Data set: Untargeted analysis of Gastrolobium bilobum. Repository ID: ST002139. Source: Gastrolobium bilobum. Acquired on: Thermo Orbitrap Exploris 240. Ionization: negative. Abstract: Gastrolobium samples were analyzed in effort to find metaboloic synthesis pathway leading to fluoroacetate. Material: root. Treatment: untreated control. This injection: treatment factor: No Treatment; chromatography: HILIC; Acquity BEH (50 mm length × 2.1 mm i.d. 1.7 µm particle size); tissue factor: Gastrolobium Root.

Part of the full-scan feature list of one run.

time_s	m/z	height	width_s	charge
212	174.887	6.1e4	6	-
212	315.833	4.5e4	10	-
212	91.024	5.7e4	2	-
212	227.055	6.0e4	4	-
212	252.903	5.7e4	8	-
212	201.906	2.8e5	9	-
212	280.898	5.3e4	4	-
212	257.819	1.2e5	8	-
213	216.880	1.6e5	9	-
213	221.903	4.9e4	10	-
213	218.876	1.0e5	8	-
213	247.892	5.1e4	9	-
213	202.906	4.7e4	5	-
213	130.940	4.3e4	3	-
213	93.008	3.7e5	1	-
213	189.862	7.0e4	5	-
213	191.858	5.8e4	4	-
213	245.895	2.8e5	13	-
213	316.909	6.6e4	9	-
214	256.846	1.1e5	8	1
214	255.822	1.2e5	11	-
214	197.808	1.1e5	8	-
214	91.025	4.3e4	2	-
214	99.926	9.3e4	4	-
214	277.906	7.3e4	4	-
214	93.008	3.6e5	1	-
214	199.805	5.3e4	5	-
214	294.897	4.8e4	1	-
214	419.855	5.0e4	8	-
215	115.921	3.4e5	6	-
215	130.939	5.1e4	2	-
215	227.061	4.3e4	2	-
215	100.929	5.6e4	2	-
215	341.839	4.3e4	2	-
215	195.811	9.1e4	5	-
215	114.934	8.4e4	10	-
215	93.008	3.5e5	2	-
215	408.847	4.7e4	6	-
215	182.900	4.3e4	5	-
216	98.939	3.9e5	7	-
216	115.921	3.8e5	2	-
216	227.058	6.1e4	4	-
216	220.873	4.4e4	2	-
216	130.940	6.0e4	2	-
217	68.996	6.9e4	1	-
217	100.929	5.7e4	2	-
217	68.996	9.1e4	1	-
217	259.816	5.8e4	6	-
217	79.018	5.4e4	4	-
217	144.932	5.3e4	4	-
218	227.054	6.3e4	5	-
218	144.916	5.6e4	4	-
218	100.929	5.6e4	2	-
218	293.176	4.7e4	10	-
219	93.008	3.4e5	2	-
219	98.939	4.4e5	3	-
219	368.780	4.5e4	5	-
219	99.926	1.1e5	4	-
219	130.940	7.7e4	2	-
220	227.060	6.1e4	3	-
220	93.008	3.5e5	2	-
220	298.840	5.0e4	9	-
220	130.940	6.6e4	1	-
220	200.852	4.9e4	1	-
221	100.938	5.1e4	1	-
221	135.895	1.4e5	11	-
221	100.929	5.7e4	3	-
221	91.000	2.7e5	3	-
221	144.916	6.0e4	2	-
221	68.996	7.8e4	3	-
221	98.939	4.8e5	2	-
221	93.008	3.9e5	4	-
222	91.000	2.5e5	2	-
222	100.936	1.4e5	1	-
222	101.941	4.3e4	1	-
222	227.057	6.2e4	1	-
222	302.807	6.1e4	8	-
223	142.929	4.8e5	15	-
223	135.895	1.4e5	4	-
223	99.926	1.0e5	2	-
223	79.018	4.3e4	3	-
223	68.996	7.9e4	1	-
224	130.940	7.2e4	3	-
224	100.929	5.7e4	2	-
224	219.850	4.5e4	5	-
224	338.762	4.3e4	1	-
225	100.929	6.1e4	1	-
225	98.939	4.4e5	4	-
225	99.926	1.1e5	1	-
225	144.915	6.2e4	4	-
225	227.054	5.2e4	1	-
226	227.061	5.5e4	1	-
226	130.940	7.8e4	1	-
